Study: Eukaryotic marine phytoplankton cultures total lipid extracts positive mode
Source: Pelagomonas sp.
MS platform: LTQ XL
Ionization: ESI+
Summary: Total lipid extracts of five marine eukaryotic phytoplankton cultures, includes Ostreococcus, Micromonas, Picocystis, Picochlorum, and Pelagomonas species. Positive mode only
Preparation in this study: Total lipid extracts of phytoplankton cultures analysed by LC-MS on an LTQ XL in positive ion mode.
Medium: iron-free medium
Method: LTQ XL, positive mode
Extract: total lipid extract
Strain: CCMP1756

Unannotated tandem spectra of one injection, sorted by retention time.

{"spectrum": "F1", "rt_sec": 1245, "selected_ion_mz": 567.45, "mass_to_charge": [161.195, 171.166, 175.217, 183.021, 185.017, 189.203, 199.184, 213.202, 241.199, 289.348, 297.333, 307.120, 309.252, 313.212, 315.365, 325.264, 331.180, 333.189, 337.186, 363.377, 391.305, 431.420, 445.449, 465.469, 475.724, 493.549, 507.529, 511.670], "RelativeIntensity": [909, 768, 1010, 558, 1100, 845, 845, 752, 1852, 693, 576, 720, 9999, 561, 2102, 516, 641, 771, 662, 5097, 695, 886, 1158, 1172, 823, 5541, 749, 953]}

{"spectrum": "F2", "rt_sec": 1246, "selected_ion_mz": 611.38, "mass_to_charge": [177.174, 221.175, 241.181, 265.094, 283.206, 285.126, 309.084, 327.264, 329.068, 353.238, 371.194, 373.116, 391.258, 397.076, 415.286, 479.322, 504.771, 523.349, 567.388, 593.234], "RelativeIntensity": [1565, 2298, 787, 1985, 791, 4170, 1433, 2600, 4985, 945, 857, 381, 439, 1086, 9999, 395, 582, 3222, 3996, 407]}

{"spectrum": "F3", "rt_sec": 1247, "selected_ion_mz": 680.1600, "mass_to_charge": [307.283, 309.352, 507.500, 560.906, 585.378, 588.281, 598.993, 605.085, 605.882, 618.407, 619.367, 620.492, 621.611, 622.595, 623.488, 634.610, 637.277, 642.303, 646.428, 647.367, 648.352, 660.748, 661.447, 662.440, 663.539, 670.004, 670.829, 678.582], "RelativeIntensity": [583, 501, 734, 487, 882, 672, 504, 540, 648, 771, 1517, 820, 805, 690, 1461, 1132, 756, 525, 557, 724, 923, 3879, 5449, 4045, 4162, 1016, 855, 9999]}

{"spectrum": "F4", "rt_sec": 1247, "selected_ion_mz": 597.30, "mass_to_charge": [177.096, 221.189, 227.138, 265.082, 271.178, 309.177, 315.140, 327.227, 353.170, 371.210, 377.351, 397.387, 415.271, 465.240, 509.238, 553.309, 579.025], "RelativeIntensity": [1966, 1664, 1050, 2394, 2442, 1422, 2632, 748, 1355, 788, 337, 440, 9999, 517, 2607, 2810, 432]}

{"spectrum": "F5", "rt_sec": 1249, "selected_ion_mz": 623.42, "mass_to_charge": [169.139, 181.144, 183.124, 185.193, 187.142, 195.050, 197.149, 199.096, 205.071, 207.221, 209.031, 211.043, 221.199, 223.142, 225.171, 237.226, 239.232, 241.247, 246.884, 253.216, 256.968, 265.143, 269.113, 293.222, 297.251, 311.248, 327.344, 367.284], "RelativeIntensity": [2946, 4816, 5703, 5371, 2927, 4025, 2715, 5043, 2009, 2286, 6503, 4221, 3047, 9506, 2739, 4343, 5410, 2381, 2109, 6689, 2990, 3386, 1784, 5610, 2121, 5502, 1811, 9999]}

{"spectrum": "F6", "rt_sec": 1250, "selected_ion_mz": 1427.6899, "mass_to_charge": [761.568, 865.999, 1148.875, 1199.924, 1269.779, 1278.802, 1287.198, 1288.821, 1292.536, 1339.363, 1359.664, 1367.298, 1367.899, 1370.613, 1374.405, 1378.615, 1381.472, 1386.353, 1391.386, 1393.013, 1393.852, 1394.563, 1400.363, 1401.173, 1407.787, 1408.852, 1410.114, 1410.946], "RelativeIntensity": [3596, 4128, 6186, 4016, 4025, 3532, 7446, 5952, 4389, 6908, 4155, 4514, 9999, 4594, 6479, 5297, 5239, 3703, 6259, 6313, 4345, 6757, 7411, 6718, 7582, 6503, 4301, 4260]}

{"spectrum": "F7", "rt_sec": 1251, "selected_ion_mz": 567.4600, "mass_to_charge": [161.018, 171.094, 175.143, 183.145, 187.128, 189.014, 199.076, 213.229, 215.012, 217.255, 241.101, 247.309, 251.231, 253.014, 255.241, 261.305, 291.332, 297.288, 309.277, 311.254, 315.199, 333.257, 337.350, 339.399, 363.343, 465.509, 475.556, 493.486], "RelativeIntensity": [517, 1031, 633, 634, 774, 1329, 491, 1254, 534, 1103, 980, 405, 648, 843, 784, 480, 757, 412, 9999, 1532, 2502, 434, 923, 423, 4753, 410, 888, 6865]}

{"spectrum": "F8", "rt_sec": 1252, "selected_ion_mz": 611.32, "mass_to_charge": [177.047, 221.147, 223.222, 241.232, 265.104, 267.098, 283.030, 285.123, 309.203, 327.236, 329.135, 353.231, 371.303, 391.421, 397.168, 415.279, 417.146, 435.445, 479.422, 505.115, 523.433, 567.412, 593.087], "RelativeIntensity": [2536, 2126, 733, 436, 2998, 375, 446, 4843, 2153, 1629, 7172, 1699, 1660, 619, 870, 9999, 367, 950, 1250, 318, 3159, 3042, 673]}

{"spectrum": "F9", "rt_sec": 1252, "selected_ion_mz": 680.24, "mass_to_charge": [449.390, 467.175, 497.362, 524.434, 545.564, 567.054, 567.698, 605.258, 606.668, 607.382, 618.989, 623.292, 624.201, 633.282, 634.529, 635.557, 644.684, 647.337, 648.822, 656.742, 660.748, 661.406, 662.325, 663.337, 665.377, 670.478, 671.452, 678.592], "RelativeIntensity": [991, 844, 843, 811, 793, 1069, 931, 989, 1247, 1003, 4797, 4504, 1293, 1389, 1222, 1673, 1139, 2020, 1396, 1086, 3161, 9999, 8720, 4834, 946, 2951, 903, 5580]}

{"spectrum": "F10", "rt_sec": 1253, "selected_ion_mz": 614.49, "mass_to_charge": [315.067, 415.261, 597.295, 598.326], "RelativeIntensity": [482, 1197, 9999, 1128]}

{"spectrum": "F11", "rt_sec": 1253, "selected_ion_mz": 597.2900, "mass_to_charge": [177.112, 183.055, 221.089, 223.116, 227.098, 265.186, 267.207, 271.155, 309.154, 311.272, 315.207, 327.200, 353.237, 371.225, 397.267, 415.228, 421.349, 465.311, 509.458, 553.436, 579.259], "RelativeIntensity": [1618, 376, 2016, 306, 1301, 2241, 589, 2702, 1747, 440, 5781, 323, 624, 1391, 313, 9999, 602, 1122, 4323, 2807, 310]}

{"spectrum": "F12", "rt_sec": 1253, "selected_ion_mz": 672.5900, "mass_to_charge": [227.162, 283.334, 284.253, 371.200, 415.376, 459.269, 460.232, 654.255, 655.292], "RelativeIntensity": [1577, 313, 385, 337, 331, 9999, 740, 705, 1795]}

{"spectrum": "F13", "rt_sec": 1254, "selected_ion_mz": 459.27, "mass_to_charge": [132.944, 174.996, 177.085, 195.054, 219.087, 221.108, 239.001, 265.140, 267.329, 283.239, 309.188, 327.284, 353.265, 371.253, 397.222, 415.237, 416.245, 441.203], "RelativeIntensity": [7216, 841, 9999, 305, 552, 6030, 309, 3606, 310, 839, 2695, 2147, 3093, 5551, 870, 5961, 615, 2070]}

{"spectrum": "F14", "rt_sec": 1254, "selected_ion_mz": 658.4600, "mass_to_charge": [221.148, 257.135, 265.122, 301.084, 309.162, 353.173, 371.197, 415.326, 459.245, 460.373, 565.080, 583.303, 623.153, 639.199, 640.591, 641.350, 642.306], "RelativeIntensity": [408, 877, 707, 919, 478, 358, 333, 556, 9999, 566, 438, 695, 1510, 325, 929, 6982, 948]}

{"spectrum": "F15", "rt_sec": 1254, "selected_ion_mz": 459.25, "mass_to_charge": [130.996, 133.061, 175.183, 177.083, 179.094, 221.155, 223.130, 239.080, 265.185, 283.132, 309.156, 327.106, 353.258, 371.224, 397.203, 415.314, 441.291], "RelativeIntensity": [790, 6786, 1099, 9999, 333, 5078, 357, 1075, 5126, 1407, 3596, 1629, 3078, 4921, 1244, 6796, 2807]}

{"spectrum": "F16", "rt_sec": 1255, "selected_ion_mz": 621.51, "mass_to_charge": [168.216, 170.131, 173.150, 178.068, 179.229, 183.103, 183.937, 187.175, 195.029, 201.158, 205.196, 206.212, 211.214, 221.020, 238.057, 243.253, 265.172, 279.158, 311.322, 312.303, 336.373, 367.414, 541.684, 603.639], "RelativeIntensity": [1359, 846, 355, 1893, 474, 2656, 1330, 2656, 3684, 1214, 3266, 565, 2110, 813, 935, 693, 413, 908, 9999, 1306, 621, 2235, 1550, 1451]}

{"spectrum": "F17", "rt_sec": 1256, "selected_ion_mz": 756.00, "mass_to_charge": [422.439, 467.423, 481.365, 483.394, 495.547, 509.504, 537.710, 565.530, 567.417, 580.501, 616.275, 672.622, 693.771, 694.941, 695.609, 710.642, 716.713, 719.101, 721.574, 722.636, 723.428, 724.679, 736.284, 737.461, 738.690, 739.404, 741.500, 745.767], "RelativeIntensity": [1147, 771, 2746, 1175, 1261, 1627, 1266, 1019, 9999, 698, 995, 1301, 679, 752, 1086, 680, 728, 1017, 1075, 895, 793, 893, 2903, 4816, 5737, 4133, 1412, 822]}

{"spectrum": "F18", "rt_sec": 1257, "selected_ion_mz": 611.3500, "mass_to_charge": [177.094, 195.082, 221.070, 241.097, 265.082, 285.165, 309.158, 327.239, 329.144, 353.298, 371.358, 373.054, 397.166, 415.258, 417.137, 435.322, 479.368, 523.379, 567.336], "RelativeIntensity": [2362, 309, 2330, 406, 2411, 4174, 1880, 1966, 7323, 925, 1339, 482, 657, 9999, 326, 714, 554, 2883, 2746]}

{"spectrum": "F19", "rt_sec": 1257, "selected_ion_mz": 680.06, "mass_to_charge": [497.327, 545.540, 563.888, 585.242, 588.417, 598.366, 607.440, 618.409, 619.307, 623.409, 633.424, 634.521, 635.447, 642.926, 644.019, 645.473, 646.481, 648.383, 649.089, 651.453, 660.727, 661.374, 662.403, 663.389, 664.715, 665.952, 667.484, 678.547], "RelativeIntensity": [743, 570, 697, 951, 748, 588, 619, 1160, 914, 2539, 1300, 647, 595, 873, 596, 572, 1079, 765, 631, 737, 1555, 9999, 3391, 1656, 731, 603, 1570, 5078]}

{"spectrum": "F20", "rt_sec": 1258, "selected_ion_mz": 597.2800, "mass_to_charge": [177.108, 221.085, 265.078, 267.141, 271.144, 283.136, 309.094, 315.206, 327.242, 353.173, 371.224, 377.187, 397.220, 415.237, 421.364, 465.370, 491.070, 509.359, 553.310], "RelativeIntensity": [2213, 2986, 1953, 393, 3034, 602, 1979, 4668, 1415, 1388, 931, 686, 909, 9999, 576, 914, 459, 2428, 2749]}

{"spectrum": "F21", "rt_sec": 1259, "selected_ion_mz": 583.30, "mass_to_charge": [168.865, 177.005, 213.047, 221.090, 223.125, 257.142, 265.144, 283.054, 301.144, 309.126, 327.134, 353.046, 371.348, 407.393, 415.262, 451.386, 495.213, 539.371], "RelativeIntensity": [306, 2405, 733, 1900, 466, 2654, 2861, 541, 3452, 1687, 1065, 743, 902, 571, 9999, 945, 2001, 2303]}

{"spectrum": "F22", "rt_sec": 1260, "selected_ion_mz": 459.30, "mass_to_charge": [133.029, 174.998, 177.058, 221.052, 223.131, 239.202, 265.150, 267.225, 283.352, 309.059, 327.192, 353.204, 371.267, 397.146, 415.230, 441.256], "RelativeIntensity": [7489, 1250, 9999, 5927, 488, 545, 3828, 330, 940, 5253, 2198, 3073, 7338, 1025, 7861, 1487]}

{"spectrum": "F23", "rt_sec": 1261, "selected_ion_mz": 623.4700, "mass_to_charge": [171.015, 181.138, 183.109, 185.183, 195.233, 197.101, 198.946, 202.986, 209.105, 211.198, 212.102, 213.150, 217.108, 218.083, 222.115, 223.217, 226.278, 244.199, 251.237, 253.163, 256.315, 263.136, 291.300, 293.334, 311.354, 312.879, 367.285, 461.683], "RelativeIntensity": [1794, 1293, 7079, 3728, 2452, 4055, 3396, 1950, 1163, 2408, 5375, 2331, 1109, 1504, 1285, 1830, 1265, 1109, 4475, 1610, 1599, 1110, 1575, 2261, 4868, 9999, 1343, 1477]}

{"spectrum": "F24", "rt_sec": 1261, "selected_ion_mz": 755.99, "mass_to_charge": [467.445, 481.477, 483.509, 495.361, 509.434, 510.604, 565.470, 567.492, 672.582, 701.092, 709.035, 711.528, 712.389, 718.933, 719.877, 720.781, 721.519, 722.350, 724.340, 736.891, 737.549, 738.421, 739.402, 742.431, 744.220, 745.370, 746.163, 746.849], "RelativeIntensity": [471, 853, 1096, 1033, 935, 848, 911, 9999, 435, 436, 537, 490, 539, 489, 435, 590, 1113, 427, 578, 1898, 2207, 2964, 4140, 1094, 1963, 598, 1135, 442]}

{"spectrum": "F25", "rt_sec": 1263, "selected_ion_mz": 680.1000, "mass_to_charge": [504.508, 517.205, 535.340, 536.374, 540.050, 567.440, 585.424, 595.691, 605.464, 619.088, 620.389, 621.484, 623.175, 624.445, 635.551, 637.144, 637.883, 643.418, 647.123, 648.551, 650.462, 660.744, 661.405, 662.373, 663.418, 664.561, 666.393, 667.355], "RelativeIntensity": [342, 382, 347, 388, 350, 977, 1136, 369, 577, 1847, 478, 359, 2075, 488, 355, 555, 339, 414, 362, 440, 339, 1726, 9999, 4284, 1218, 349, 994, 550]}

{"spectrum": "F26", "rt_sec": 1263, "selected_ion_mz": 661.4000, "mass_to_charge": [235.123, 299.173, 315.224, 333.301, 334.297, 335.330, 344.223, 378.350, 404.055, 424.011, 491.305, 493.336, 511.757, 522.398, 529.561, 535.289, 549.466, 573.379, 605.482, 616.437, 617.414, 618.466, 634.280, 635.249, 642.224, 643.481, 645.796, 652.852], "RelativeIntensity": [865, 515, 324, 786, 434, 599, 374, 560, 372, 311, 1176, 818, 369, 330, 327, 3037, 3982, 661, 9999, 376, 1082, 610, 434, 778, 2093, 681, 606, 890]}

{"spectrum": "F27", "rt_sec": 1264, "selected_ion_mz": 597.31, "mass_to_charge": [177.111, 219.045, 221.086, 223.200, 227.078, 265.032, 271.158, 283.123, 309.100, 315.196, 327.237, 353.172, 358.792, 371.277, 377.453, 397.211, 415.265, 421.447, 465.287, 491.217, 509.424, 553.410, 579.370, 581.645, 586.946], "RelativeIntensity": [2453, 362, 3518, 367, 2132, 2237, 2815, 998, 2214, 4782, 1731, 696, 406, 1476, 709, 1036, 9999, 402, 781, 552, 2661, 3701, 485, 342, 452]}

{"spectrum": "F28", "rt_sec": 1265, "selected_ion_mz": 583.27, "mass_to_charge": [177.059, 221.074, 223.176, 257.131, 265.191, 283.283, 301.129, 309.162, 327.316, 344.939, 353.264, 363.287, 371.323, 397.257, 407.352, 415.252, 451.326, 477.159, 495.333, 539.373], "RelativeIntensity": [4004, 2949, 366, 3191, 3652, 380, 7070, 2851, 2129, 535, 1377, 548, 1742, 327, 945, 9999, 767, 318, 2663, 3381]}

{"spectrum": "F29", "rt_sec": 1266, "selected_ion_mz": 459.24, "mass_to_charge": [133.076, 175.047, 177.065, 219.118, 221.055, 223.200, 239.160, 265.115, 267.219, 283.096, 309.158, 311.244, 327.235, 353.189, 371.312, 397.190, 415.276, 441.103], "RelativeIntensity": [8056, 1199, 9999, 691, 5580, 952, 958, 5908, 342, 891, 3315, 315, 1411, 3061, 7709, 1822, 7319, 2181]}

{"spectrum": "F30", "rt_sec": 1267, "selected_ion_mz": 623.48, "mass_to_charge": [179.093, 181.032, 183.203, 185.153, 193.004, 194.911, 199.152, 201.149, 210.113, 223.125, 233.068, 237.090, 239.163, 242.878, 247.035, 251.188, 253.113, 261.254, 267.183, 283.224, 293.364, 295.211, 313.374, 325.359, 341.214, 367.185, 411.302, 461.509], "RelativeIntensity": [691, 1313, 1799, 691, 727, 1059, 1535, 420, 486, 990, 780, 621, 499, 418, 908, 1054, 889, 438, 493, 565, 1474, 361, 9999, 381, 873, 1241, 461, 703]}

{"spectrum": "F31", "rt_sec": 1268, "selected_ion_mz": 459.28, "mass_to_charge": [133.032, 175.063, 177.062, 221.090, 223.207, 239.061, 265.166, 283.203, 309.148, 311.286, 327.305, 353.165, 371.379, 397.281, 415.314, 441.121], "RelativeIntensity": [9999, 746, 7914, 4502, 810, 1723, 3313, 1020, 2915, 1058, 2859, 3142, 9081, 842, 5585, 1942]}

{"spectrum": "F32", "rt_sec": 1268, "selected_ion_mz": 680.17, "mass_to_charge": [309.271, 497.466, 535.195, 567.299, 585.219, 618.309, 619.096, 622.638, 623.381, 661.335, 662.307, 663.397, 667.583, 668.641, 672.801, 678.496], "RelativeIntensity": [312, 406, 458, 329, 385, 316, 428, 340, 920, 9999, 2450, 396, 316, 384, 469, 1186]}

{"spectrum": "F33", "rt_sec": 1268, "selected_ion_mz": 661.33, "mass_to_charge": [221.217, 235.290, 252.999, 291.244, 297.207, 323.345, 335.187, 343.366, 403.403, 429.212, 447.276, 535.186, 549.315, 550.430, 555.117, 573.426, 574.566, 601.244, 605.453, 606.443, 614.928, 616.905, 617.607, 630.405, 635.600, 642.970, 644.524, 653.774], "RelativeIntensity": [515, 477, 396, 1188, 994, 475, 615, 566, 453, 597, 416, 5390, 2173, 1431, 811, 1782, 598, 470, 9999, 1649, 387, 775, 516, 389, 467, 427, 374, 559]}

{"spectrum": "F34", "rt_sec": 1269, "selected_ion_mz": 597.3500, "mass_to_charge": [177.070, 221.124, 227.118, 265.026, 271.261, 283.165, 309.138, 315.096, 327.273, 353.340, 359.076, 371.331, 377.241, 397.074, 415.340, 421.466, 465.202, 491.185, 509.316, 553.330, 578.558, 579.215], "RelativeIntensity": [2414, 2676, 1659, 2737, 3684, 517, 1759, 4880, 1423, 741, 505, 1658, 570, 602, 9999, 723, 615, 379, 3264, 2807, 337, 644]}

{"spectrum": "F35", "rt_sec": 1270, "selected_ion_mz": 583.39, "mass_to_charge": [169.023, 175.107, 177.064, 213.039, 221.098, 223.172, 239.043, 257.111, 265.179, 267.221, 283.305, 301.165, 309.215, 327.226, 344.850, 353.113, 363.354, 371.263, 397.192, 407.359, 415.335, 451.315, 495.378, 539.362, 565.215], "RelativeIntensity": [399, 326, 1712, 867, 2322, 303, 459, 3557, 1861, 304, 447, 4231, 1810, 1144, 431, 987, 442, 2125, 997, 453, 9999, 444, 4106, 4323, 365]}

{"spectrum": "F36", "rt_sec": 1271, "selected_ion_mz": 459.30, "mass_to_charge": [131.027, 133.034, 175.132, 177.006, 218.919, 221.085, 223.202, 239.099, 265.109, 267.124, 283.110, 309.144, 327.182, 353.236, 371.217, 397.257, 415.283, 441.232], "RelativeIntensity": [302, 7167, 767, 9999, 452, 3610, 615, 1306, 5092, 876, 1258, 2362, 1824, 2856, 6659, 918, 5424, 1844]}

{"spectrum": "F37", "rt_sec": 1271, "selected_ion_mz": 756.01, "mass_to_charge": [481.399, 483.531, 495.366, 509.538, 523.465, 537.563, 567.432, 607.688, 614.449, 672.402, 673.456, 674.389, 695.506, 700.291, 709.739, 719.126, 722.221, 723.378, 736.289, 737.417, 738.489, 739.247, 740.107, 741.352, 742.944, 743.745, 746.039, 750.039], "RelativeIntensity": [2778, 1848, 4152, 5864, 1866, 1731, 5043, 1839, 1615, 2827, 2944, 1766, 2705, 1570, 1952, 1864, 1982, 3073, 3874, 9999, 4677, 7323, 1822, 3933, 1549, 2788, 2441, 2118]}

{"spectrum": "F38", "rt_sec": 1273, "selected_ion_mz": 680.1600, "mass_to_charge": [497.297, 535.297, 623.379, 648.384, 661.316, 662.371, 663.461, 678.561], "RelativeIntensity": [326, 1135, 403, 365, 9999, 3752, 1122, 740]}

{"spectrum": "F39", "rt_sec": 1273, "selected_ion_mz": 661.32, "mass_to_charge": [209.147, 221.162, 235.171, 253.106, 264.809, 290.313, 299.076, 309.164, 323.152, 334.764, 343.242, 371.320, 441.921, 447.239, 535.253, 536.458, 545.020, 549.355, 550.222, 565.088, 573.433, 605.500, 606.304, 617.466, 634.563, 642.657, 644.543, 651.536], "RelativeIntensity": [534, 698, 704, 1942, 667, 586, 830, 1522, 539, 1069, 979, 507, 779, 2568, 9999, 676, 560, 1871, 748, 528, 1587, 4689, 2212, 676, 651, 1005, 1800, 583]}

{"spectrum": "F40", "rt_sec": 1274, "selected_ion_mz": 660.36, "mass_to_charge": [229.016, 265.113, 371.321, 415.262, 459.269, 460.304, 461.364, 475.203, 641.329, 642.330, 643.229], "RelativeIntensity": [328, 358, 425, 5766, 9999, 2580, 359, 751, 2780, 855, 478]}

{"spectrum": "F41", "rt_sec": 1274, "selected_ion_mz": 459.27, "mass_to_charge": [132.949, 175.088, 177.045, 178.125, 221.052, 223.104, 239.132, 265.044, 283.215, 309.164, 327.255, 353.144, 354.093, 371.302, 372.349, 397.133, 415.382, 416.288, 441.088], "RelativeIntensity": [6957, 1332, 9999, 782, 4238, 548, 1289, 3806, 843, 3735, 2168, 2617, 305, 6244, 635, 936, 5009, 856, 1747]}

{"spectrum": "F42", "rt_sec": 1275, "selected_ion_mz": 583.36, "mass_to_charge": [160.820, 177.084, 212.936, 221.099, 223.241, 239.241, 257.191, 265.086, 267.287, 283.124, 301.062, 309.201, 311.135, 327.201, 353.195, 363.395, 371.330, 407.253, 415.321, 451.308, 495.391, 539.387], "RelativeIntensity": [331, 4118, 878, 3545, 375, 366, 5043, 3386, 597, 326, 6767, 3203, 522, 1691, 1011, 716, 2439, 666, 9999, 1199, 3654, 3679]}

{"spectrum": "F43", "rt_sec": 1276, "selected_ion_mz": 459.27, "mass_to_charge": [133.074, 175.042, 177.051, 218.991, 221.130, 223.147, 239.141, 265.110, 267.223, 283.126, 309.203, 310.069, 327.286, 353.215, 371.305, 397.178, 415.203, 415.951, 441.110], "RelativeIntensity": [9667, 1002, 9999, 550, 5942, 850, 788, 5078, 884, 1698, 2534, 374, 1618, 3095, 7060, 1394, 5776, 390, 1586]}

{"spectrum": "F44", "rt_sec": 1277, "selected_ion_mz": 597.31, "mass_to_charge": [175.173, 176.975, 221.056, 223.178, 227.095, 239.127, 263.210, 265.045, 267.125, 271.099, 283.161, 309.154, 311.369, 315.137, 327.187, 353.255, 371.293, 377.344, 397.330, 403.129, 415.267, 416.424, 421.178, 465.392, 509.357, 553.325, 578.391, 579.101], "RelativeIntensity": [381, 2186, 2549, 434, 4089, 363, 305, 2015, 738, 3381, 837, 2394, 608, 8153, 972, 988, 1692, 332, 401, 389, 9999, 441, 754, 782, 2866, 4135, 360, 425]}

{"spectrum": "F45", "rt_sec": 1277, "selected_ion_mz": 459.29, "mass_to_charge": [131.101, 133.087, 175.061, 177.010, 195.248, 219.081, 221.099, 222.970, 239.196, 265.011, 267.162, 283.180, 309.160, 311.261, 327.199, 353.290, 371.341, 397.175, 415.344, 441.283], "RelativeIntensity": [572, 8822, 558, 9999, 410, 604, 5200, 363, 972, 5449, 320, 1226, 3147, 570, 1328, 2162, 6606, 1155, 7050, 1460]}

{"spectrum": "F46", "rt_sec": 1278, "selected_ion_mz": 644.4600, "mass_to_charge": [255.258, 371.235, 415.288, 459.260, 626.455, 627.334], "RelativeIntensity": [318, 464, 394, 9999, 1252, 1260]}

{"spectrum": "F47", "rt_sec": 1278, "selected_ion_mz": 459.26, "mass_to_charge": [133.028, 175.086, 177.069, 218.895, 221.056, 222.997, 239.209, 265.186, 267.161, 283.213, 309.135, 327.335, 353.149, 371.258, 397.132, 415.335, 441.163], "RelativeIntensity": [8505, 872, 9999, 660, 5297, 1127, 1051, 3210, 306, 1555, 2326, 1490, 3381, 8105, 1060, 5087, 3130]}

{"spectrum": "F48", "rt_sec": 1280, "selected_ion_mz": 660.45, "mass_to_charge": [228.992, 327.214, 371.226, 415.263, 416.266, 459.243, 460.270, 461.245, 475.099, 617.364, 641.618, 642.372, 643.350], "RelativeIntensity": [487, 315, 312, 9999, 804, 1855, 2788, 353, 1310, 302, 315, 1307, 422]}

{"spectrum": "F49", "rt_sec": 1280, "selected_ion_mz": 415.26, "mass_to_charge": [131.030, 133.046, 175.038, 177.084, 219.104, 221.005, 239.199, 265.071, 283.243, 309.179, 327.256, 353.143, 371.291, 397.279], "RelativeIntensity": [353, 9999, 973, 7099, 446, 4504, 718, 2817, 1007, 3112, 6069, 704, 4497, 1814]}

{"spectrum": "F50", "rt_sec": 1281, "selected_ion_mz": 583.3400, "mass_to_charge": [177.045, 213.020, 221.134, 223.161, 257.208, 265.149, 301.128, 309.103, 327.307, 353.259, 363.388, 371.328, 397.246, 407.269, 415.241, 451.290, 476.906, 495.357, 520.762, 539.288], "RelativeIntensity": [2206, 776, 2248, 621, 4314, 2536, 4523, 2219, 1638, 1069, 924, 1266, 627, 843, 9999, 649, 395, 2258, 365, 2761]}

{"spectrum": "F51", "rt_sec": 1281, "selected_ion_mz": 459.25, "mass_to_charge": [133.008, 175.080, 177.000, 218.963, 221.115, 223.082, 239.083, 265.130, 267.190, 283.129, 309.190, 311.144, 327.185, 353.150, 371.296, 397.172, 415.212, 441.264], "RelativeIntensity": [8915, 339, 9999, 514, 4560, 908, 1163, 3828, 380, 2053, 3210, 820, 2571, 2292, 8324, 453, 5971, 2110]}
